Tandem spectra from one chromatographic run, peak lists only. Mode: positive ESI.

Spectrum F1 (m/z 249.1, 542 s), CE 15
mz,intensity
57.3,41
80.8,90
81.3,37
123.0,39
123.2,29
126.1,82
162.4,94
166.2,27
170.0,31
192.0,37
204.0,53
205.7,78
221.5,27
227.9,100
235.7,57
245.4,31
245.7,76

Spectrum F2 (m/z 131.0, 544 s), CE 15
mz,intensity
52.3,60
65.0,46
65.5,67
67.6,100
73.3,60
75.1,56
76.8,60
77.2,46
80.3,30
81.6,53
83.1,49
88.7,30
92.3,37
94.6,36
97.1,37
97.5,68
99.3,39
101.0,26
103.0,36
103.0,61
110.1,35
110.5,60
112.9,95
120.8,54
123.0,28
123.0,25

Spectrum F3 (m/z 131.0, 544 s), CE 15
mz,intensity
74.4,100
77.3,47
89.3,77
107.9,79
114.4,50

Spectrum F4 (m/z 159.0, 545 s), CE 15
mz,intensity
53.0,37
56.6,42
61.9,100
64.0,29
64.4,33
71.9,38
75.0,73
78.9,60
81.3,33
91.1,33
92.0,37
92.8,40
93.2,49
98.4,44
102.7,40
105.7,35
106.2,58
106.2,37
110.8,46
113.0,36
117.0,55
117.7,51
122.8,37
132.3,64
134.3,52
151.9,44
154.9,34
159.0,37

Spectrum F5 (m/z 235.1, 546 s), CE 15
mz,intensity
91.6,16
92.4,17
98.1,20
110.1,26
112.7,22
115.0,54
115.9,15
124.5,32
125.1,21
138.9,31
139.0,100
139.9,81
159.0,25
161.1,20
167.0,21
167.5,35
194.5,16
197.6,32
202.1,43
205.5,34
212.1,26
220.0,27
226.5,22
235.1,22
235.1,16

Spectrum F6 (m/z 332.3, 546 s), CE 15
mz,intensity
81.1,3
91.1,15
92.1,4
119.1,3
123.0,4
137.0,2
138.9,12
141.0,3
149.0,4
157.0,5
157.0,3
161.0,5
163.0,9
173.0,3
179.0,4
191.0,12
201.0,3
201.0,4
201.5,3
203.0,9
217.3,3
219.0,5
240.3,44
240.3,4
241.3,4
261.1,4
317.2,3
332.3,100

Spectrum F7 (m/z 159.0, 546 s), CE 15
mz,intensity
79.0,55
87.0,68
112.0,62
136.2,55
141.0,79
142.0,61
148.0,100

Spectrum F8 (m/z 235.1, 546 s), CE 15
mz,intensity
84.2,84
90.6,44
105.3,44
138.9,91
139.0,81
139.9,100
147.0,59
152.1,62
157.0,94
161.0,100
165.0,56
168.0,65
175.0,47
189.6,59
235.1,59

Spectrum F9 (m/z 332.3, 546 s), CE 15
mz,intensity
51.3,7
79.1,4
91.1,19
92.1,10
103.0,5
123.0,7
138.9,43
140.0,10
141.0,7
146.1,5
149.0,9
157.0,15
159.0,11
163.0,5
165.0,9
166.9,6
183.0,5
185.3,12
191.0,9
195.0,13
202.0,9
219.0,29
221.0,5
240.3,70
241.3,10
256.0,5
261.1,21
332.3,100

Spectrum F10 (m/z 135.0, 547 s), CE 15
mz,intensity
53.3,34
53.5,41
56.7,28
57.0,48
58.0,62
60.3,36
64.2,31
68.7,62
69.3,45
70.6,41
72.1,29
74.0,53
78.7,38
79.0,100
80.0,86
81.0,41
96.4,43
104.9,45
112.7,47
115.6,38
116.0,57
116.7,27
118.9,48
119.6,60
121.9,66
122.8,26
132.8,64
135.0,59

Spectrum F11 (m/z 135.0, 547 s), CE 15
mz,intensity
68.3,100

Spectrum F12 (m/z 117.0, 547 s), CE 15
mz,intensity
57.5,100

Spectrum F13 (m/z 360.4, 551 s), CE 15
mz,intensity
57.7,28
65.8,28
67.6,28
76.4,23
80.8,35
88.6,23
91.1,45
104.7,27
108.5,27
126.0,28
129.9,28
136.8,23
143.6,23
170.6,30
181.0,45
201.1,29
212.5,22
217.0,22
228.0,25
248.0,25
264.5,23
268.3,50
287.6,22
337.5,39
340.1,33
360.3,29
360.3,61
360.4,100

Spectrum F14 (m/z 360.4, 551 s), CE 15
mz,intensity
61.9,20
70.1,15
79.0,11
79.9,11
119.1,16
138.7,27
140.8,15
149.0,19
155.1,10
159.1,14
167.0,15
167.0,10
168.0,10
183.0,17
191.0,20
209.9,21
212.0,11
221.0,14
259.8,23
268.3,28
268.3,74
269.3,24
269.3,17
270.7,19
304.5,14
331.6,37
357.0,11
360.4,100

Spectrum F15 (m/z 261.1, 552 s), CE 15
mz,intensity
56.9,41
59.3,56
67.3,46
76.3,56
87.3,51
109.8,42
112.2,51
121.0,52
140.2,48
151.8,49
161.8,41
174.4,42
178.3,49
184.7,42
191.7,41
193.2,41
197.1,100
199.4,55
200.1,46
201.0,48
201.1,42
211.1,49
228.1,49
228.3,76
229.3,70
239.7,77
253.4,45
253.6,70

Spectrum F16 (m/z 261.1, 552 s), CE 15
mz,intensity
50.6,37
74.1,100
105.9,45
114.4,29
131.1,37
139.0,84
139.1,41
143.1,51
161.0,90
161.0,71
171.2,49
189.0,69
227.1,45
235.1,41
239.0,31

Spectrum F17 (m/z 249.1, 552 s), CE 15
mz,intensity
56.0,30
57.5,36
72.4,54
74.4,27
75.5,63
76.8,34
77.1,29
87.9,40
90.0,36
95.6,42
107.2,36
107.5,28
117.0,38
122.3,27
130.1,27
130.5,29
137.5,30
139.1,48
158.2,32
161.9,30
170.1,27
182.3,41
184.0,100
199.6,66
207.8,20
208.7,33
239.6,26
248.9,23

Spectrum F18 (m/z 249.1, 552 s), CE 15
mz,intensity
54.5,33
89.0,36
124.9,35
125.5,33
133.2,43
138.9,61
140.0,80
146.1,100
152.7,59
163.0,61
179.0,39
183.1,30
191.0,50
193.5,41
205.4,41
220.3,43
241.8,87
246.4,52

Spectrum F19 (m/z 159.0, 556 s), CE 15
mz,intensity
51.9,29
52.7,51
55.0,52
56.8,23
59.8,61
74.2,27
74.4,24
75.7,47
79.7,28
82.3,39
84.8,54
85.0,33
86.9,21
87.0,38
96.1,56
101.1,27
106.5,74
115.0,30
121.1,51
127.0,48
130.2,56
131.0,40
133.7,25
138.2,31
143.9,40
154.8,100
159.0,31
159.4,29

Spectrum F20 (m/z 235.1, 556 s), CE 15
mz,intensity
107.0,18
113.0,22
127.8,14
134.3,11
134.4,11
139.0,100
157.0,37
157.0,49
159.0,31
162.6,36
165.0,13
175.0,28
179.0,18
185.3,28
203.1,16
217.0,15
235.1,8
235.1,53

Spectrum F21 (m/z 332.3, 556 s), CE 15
mz,intensity
77.0,4
79.0,4
91.1,19
103.0,5
123.0,5
133.0,4
138.9,7
139.0,20
141.0,5
157.0,4
159.0,5
163.0,3
172.2,4
190.0,5
191.0,18
195.0,5
201.0,12
219.0,4
219.0,9
223.5,4
240.3,35
241.3,16
241.3,5
261.1,6
269.5,4
273.0,4
306.4,4
332.3,100

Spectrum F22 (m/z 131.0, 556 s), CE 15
mz,intensity
51.7,94
63.1,94
105.4,100

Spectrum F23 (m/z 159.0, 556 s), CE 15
mz,intensity
71.0,23
87.0,21
99.0,50
101.0,15
105.0,20
111.0,25
113.0,14
113.0,32
115.0,22
116.0,23
117.0,55
117.0,100
129.0,14
141.0,54
159.0,38
159.1,17

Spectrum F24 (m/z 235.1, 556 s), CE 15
mz,intensity
105.0,66
123.0,40
127.1,24
131.0,28
138.9,51
139.0,100
139.9,25
157.0,51
159.0,25
165.3,46
170.6,29
195.0,32
196.0,43
205.0,38
235.1,63
235.1,38

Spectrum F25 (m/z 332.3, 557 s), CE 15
mz,intensity
80.0,3
91.1,14
92.1,3
95.1,2
104.9,2
123.0,9
138.9,30
139.1,3
139.9,2
157.0,7
159.0,3
159.0,10
163.0,8
165.0,3
191.0,5
195.0,4
199.0,3
201.0,3
219.0,4
219.0,6
219.5,2
227.0,2
240.3,55
241.3,8
257.0,3
261.1,7
305.1,3
332.3,100

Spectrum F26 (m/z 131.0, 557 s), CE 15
mz,intensity
79.0,95
131.0,100

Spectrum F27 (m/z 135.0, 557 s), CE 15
mz,intensity
50.7,46
53.9,100
54.8,37
63.9,24
66.7,32
67.1,84
67.5,46
70.8,67
74.3,30
74.4,46
76.1,32
82.1,50
85.4,28
87.0,56
88.1,30
89.4,27
91.0,27
92.5,42
95.1,21
95.7,53
96.5,27
107.1,31
108.0,51
114.7,53
119.2,29
131.2,56

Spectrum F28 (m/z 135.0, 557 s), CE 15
mz,intensity
135.0,100

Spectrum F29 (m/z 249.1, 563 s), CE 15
mz,intensity
58.9,41
76.0,30
99.1,37
103.9,46
113.1,41
120.0,31
138.9,41
139.5,57
157.0,31
177.8,30
249.1,100

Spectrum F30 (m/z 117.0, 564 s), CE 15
mz,intensity
52.2,62
62.7,55
63.4,51
68.1,36
74.3,51
74.4,55
75.6,64
76.7,51
78.2,49
84.8,57
84.9,70
86.4,47
88.5,100
93.5,47
95.5,47
106.3,43
115.3,72

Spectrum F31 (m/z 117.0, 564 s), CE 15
mz,intensity
50.5,28
53.7,29
67.6,100
77.7,38
93.5,28
94.4,48

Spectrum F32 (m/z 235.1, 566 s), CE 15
mz,intensity
54.2,29
62.0,17
74.7,23
117.0,23
129.1,74
137.0,18
159.0,20
165.0,65
165.1,29
175.0,23
183.0,26
193.1,38
195.0,29
231.2,23
235.1,100

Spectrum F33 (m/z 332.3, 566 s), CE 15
mz,intensity
61.0,6
91.1,35
92.1,6
104.9,6
120.9,6
123.0,12
131.0,6
137.0,6
138.9,27
141.0,8
147.0,4
149.0,4
157.0,9
163.0,6
175.0,5
177.0,5
191.0,8
195.0,6
201.0,10
219.0,13
219.0,5
220.0,7
240.3,73
240.5,4
241.3,21
261.1,7
326.8,7
332.3,100

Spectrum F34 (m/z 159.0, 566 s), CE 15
mz,intensity
71.0,44
98.0,59
103.0,98
111.4,100
113.0,37
115.0,39
129.0,85
141.0,56
146.0,71
159.0,68

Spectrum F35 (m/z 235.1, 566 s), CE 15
mz,intensity
63.0,35
73.0,26
98.1,13
123.0,13
131.0,33
138.9,100
139.0,20
141.0,25
157.0,26
159.0,79
198.9,23
202.1,40

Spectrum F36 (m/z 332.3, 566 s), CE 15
mz,intensity
91.1,23
92.1,4
123.0,18
138.9,9
139.0,16
141.0,8
142.5,3
147.0,4
148.0,3
157.0,4
159.0,6
163.0,4
164.0,3
165.0,3
166.9,4
175.0,4
177.0,4
177.0,3
191.0,18
203.0,3
219.0,16
221.0,3
240.3,45
241.3,6
251.0,3
259.0,3
261.1,10
332.3,100

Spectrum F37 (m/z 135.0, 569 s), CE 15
mz,intensity
108.0,100

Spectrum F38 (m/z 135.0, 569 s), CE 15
mz,intensity
63.0,100

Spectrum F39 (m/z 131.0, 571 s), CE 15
mz,intensity
51.3,41
52.0,88
54.0,29
55.1,34
60.2,43
61.7,57
62.8,55
63.9,26
64.7,31
66.1,50
73.0,30
74.3,62
77.1,52
78.3,60
83.9,48
90.8,50
91.6,100
94.3,45
94.8,41
99.0,83
108.1,41
109.9,29
110.4,50
114.0,45
125.7,45
130.8,57

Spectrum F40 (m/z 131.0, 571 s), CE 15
mz,intensity
67.1,37
107.1,100

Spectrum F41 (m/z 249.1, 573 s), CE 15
mz,intensity
50.7,58
54.8,43
67.6,35
68.5,53
69.9,24
74.2,37
82.7,97
85.4,30
91.1,72
96.9,38
117.5,38
119.8,37
123.8,84
125.8,44
140.0,31
144.8,35
151.8,42
151.8,64
157.0,100
186.6,35
187.9,29
191.9,26
197.9,38
237.5,41
241.1,32
244.8,29
246.5,37
249.2,32

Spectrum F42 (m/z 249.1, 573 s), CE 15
mz,intensity
60.8,30
61.7,41
70.1,28
71.0,37
86.1,31
98.1,28
107.8,46
122.2,39
123.0,35
138.9,56
160.1,48
160.4,33
170.8,28
174.5,26
177.3,68
187.4,28
191.5,56
207.6,46
221.1,35
231.1,85
233.9,43
234.9,39
238.6,28
241.1,31
249.1,100

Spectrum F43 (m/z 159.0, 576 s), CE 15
mz,intensity
50.9,25
51.9,34
54.6,28
55.7,30
63.0,27
68.5,27
69.1,37
71.1,27
75.0,60
76.5,27
78.5,37
80.4,32
89.9,26
91.7,24
94.7,31
101.0,33
103.2,24
104.1,44
107.1,26
110.9,100
115.0,56
116.3,24
119.4,35
122.4,28
129.0,21
131.0,41
147.7,63
149.2,60

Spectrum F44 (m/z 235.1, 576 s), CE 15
mz,intensity
79.0,33
95.1,73
106.2,47
108.0,79
114.3,33
120.6,80
123.0,67
123.0,14
123.0,32
133.0,62
138.1,36
138.9,100
144.4,23
153.0,35
161.8,32
179.0,33
179.3,25
195.0,29
202.3,30
235.1,94

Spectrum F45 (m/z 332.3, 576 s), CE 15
mz,intensity
79.1,6
91.1,19
92.1,12
95.0,5
123.0,7
137.2,5
138.9,27
141.0,7
157.0,20
159.0,13
163.0,10
165.0,5
179.0,5
191.0,7
197.0,6
201.0,15
219.0,12
219.0,5
221.0,6
240.3,60
241.3,5
261.1,17
261.1,7
262.1,5
277.6,5
303.7,6
332.3,100
332.3,20

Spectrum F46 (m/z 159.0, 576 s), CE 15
mz,intensity
63.0,24
66.8,21
87.6,61
101.0,21
103.5,31
112.0,23
113.0,27
117.0,66
118.0,32
123.0,21
127.0,21
129.0,40
159.0,100
159.1,56

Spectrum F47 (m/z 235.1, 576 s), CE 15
mz,intensity
105.0,16
120.9,42
138.9,100
139.9,14
159.0,10
167.9,13
172.6,15
189.9,9
193.0,21
195.0,16
213.0,9
220.9,10
235.1,20

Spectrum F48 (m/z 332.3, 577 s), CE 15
mz,intensity
81.1,8
91.1,19
104.9,4
123.0,8
138.9,22
139.2,4
147.0,4
159.0,8
160.0,4
165.0,9
167.0,5
189.0,4
195.0,5
201.0,6
203.0,4
205.0,4
219.0,12
220.0,6
221.0,5
233.0,3
240.3,39
240.3,8
241.3,8
261.1,14
296.6,4
301.1,5
329.2,4
332.3,100

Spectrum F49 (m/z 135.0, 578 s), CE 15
mz,intensity
50.8,47
57.3,44
61.9,33
65.0,25
66.8,32
71.3,30
77.8,34
83.2,44
86.3,62
90.2,25
93.4,23
93.5,56
94.8,47
96.9,58
96.9,36
104.6,34
107.1,100
107.5,32
108.9,26
112.0,36
115.5,38
117.2,26
119.4,53
122.0,36
122.4,79
128.9,29
129.0,36
133.0,31

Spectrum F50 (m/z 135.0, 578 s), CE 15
mz,intensity
58.9,100

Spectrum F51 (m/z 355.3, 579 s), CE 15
mz,intensity
57.8,23
64.0,24
66.1,29
67.2,28
71.2,45
72.7,38
83.0,31
102.7,39
105.4,25
111.8,30
117.2,36
128.0,31
144.1,23
149.7,23
157.1,28
159.3,29
178.6,30
181.1,26
279.2,29
282.1,31
290.2,24
296.1,30
303.5,25
314.0,46
326.5,36
336.3,25
344.0,60
355.3,100

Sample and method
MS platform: Waters SYNAPT G2-S
